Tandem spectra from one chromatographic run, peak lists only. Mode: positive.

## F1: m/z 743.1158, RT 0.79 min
105.070:17
122.095:17
540.007:3
622.028:100
623.032:20
624.034:3

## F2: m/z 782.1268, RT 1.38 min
144.080:100
145.084:14
161.106:16
162.110:3
622.030:17
623.034:3

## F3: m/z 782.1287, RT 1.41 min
144.080:100
145.083:11
161.106:18
162.111:5
622.028:13
623.017:3

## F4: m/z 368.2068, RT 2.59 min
101.061:4
110.072:7
120.081:3
124.077:3
128.067:3
136.073:5
140.074:3
162.088:4
164.072:8
177.048:3
194.114:3
196.097:3
202.038:4
206.121:5
211.105:4
223.119:7
232.132:3
233.142:3
236.123:4
250.146:8
251.151:4
268.152:16
292.118:4
306.173:4
324.192:6
337.189:6
348.146:3
368.207:100

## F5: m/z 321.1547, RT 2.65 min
95.049:6
99.043:7
101.059:7
118.064:6
119.060:14
123.054:7
133.102:6
135.066:10
139.048:7
161.098:13
163.109:6
164.068:6
188.066:6
194.117:7
196.135:6
203.091:100
204.095:12
219.113:22
220.127:6
221.105:20
235.102:6
244.106:6
259.172:26
260.148:13
278.174:10
303.142:15
319.165:43
321.157:56

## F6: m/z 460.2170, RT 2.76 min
107.049:8
123.080:6
123.115:18
128.068:9
134.058:7
140.069:8
145.050:17
156.076:8
164.071:19
182.078:14
200.137:6
202.107:99
203.056:27
203.107:13
208.036:6
214.106:7
220.084:18
228.124:10
244.056:6
260.112:100
261.114:9
281.091:8
286.129:8
302.120:6
315.130:7
457.228:11
458.219:7
460.216:30

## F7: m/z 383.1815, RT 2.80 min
84.080:5
110.070:8
111.052:3
136.074:4
150.089:4
152.071:30
156.076:6
166.087:28
167.088:5
184.095:8
189.098:4
191.109:3
194.081:100
195.083:6
198.087:3
208.096:3
212.090:26
223.107:3
229.094:3
242.091:3
243.112:4
255.114:6
271.105:3
273.124:12
274.121:4
318.182:7
336.190:19
381.209:7

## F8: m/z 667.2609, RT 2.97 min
152.068:6
164.070:8
180.102:7
182.081:19
208.097:44
209.102:16
243.120:5
244.117:6
273.124:34
274.128:7
286.132:6
287.139:30
288.142:11
301.120:14
303.133:8
304.145:6
305.151:30
313.121:10
319.129:100
320.134:13
321.145:21
331.131:39
332.133:6
349.139:82
350.144:19
625.280:6
649.256:5
667.262:9

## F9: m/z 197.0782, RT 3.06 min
77.037:7
79.053:23
91.054:8
93.069:28
95.085:5
97.063:7
105.037:5
105.068:9
107.085:18
108.045:6
119.085:6
124.075:7
133.099:25
135.117:100
136.119:21
137.096:6
165.074:5

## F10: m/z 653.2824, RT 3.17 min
136.074:3
140.070:9
142.086:8
148.075:10
154.085:3
164.071:8
182.081:9
243.113:4
259.148:2
261.124:11
262.125:5
273.126:5
285.121:4
287.139:11
288.141:3
301.118:3
303.133:57
304.138:8
316.216:3
317.117:3
319.127:7
320.133:4
321.145:100
322.147:17
329.153:2
333.159:2
449.197:5
589.269:5

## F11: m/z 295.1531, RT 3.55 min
107.049:3
118.064:4
119.071:5
120.080:3
121.101:3
133.101:3
135.082:3
145.064:4
146.098:4
148.079:4
161.059:3
162.091:6
163.095:11
164.069:3
164.105:3
171.035:3
211.069:3
230.152:7
231.157:30
232.159:3
245.074:3
247.080:4
253.085:5
277.088:5
280.227:3
292.192:12
293.195:100
295.152:16

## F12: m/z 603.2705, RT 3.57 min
227.060:22
228.063:3
245.070:40
246.074:4
263.081:55
264.084:5
281.092:4
415.165:100
416.168:20
417.170:5
433.175:5

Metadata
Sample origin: Ceratotherium simum simum
Acquired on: maXis
Study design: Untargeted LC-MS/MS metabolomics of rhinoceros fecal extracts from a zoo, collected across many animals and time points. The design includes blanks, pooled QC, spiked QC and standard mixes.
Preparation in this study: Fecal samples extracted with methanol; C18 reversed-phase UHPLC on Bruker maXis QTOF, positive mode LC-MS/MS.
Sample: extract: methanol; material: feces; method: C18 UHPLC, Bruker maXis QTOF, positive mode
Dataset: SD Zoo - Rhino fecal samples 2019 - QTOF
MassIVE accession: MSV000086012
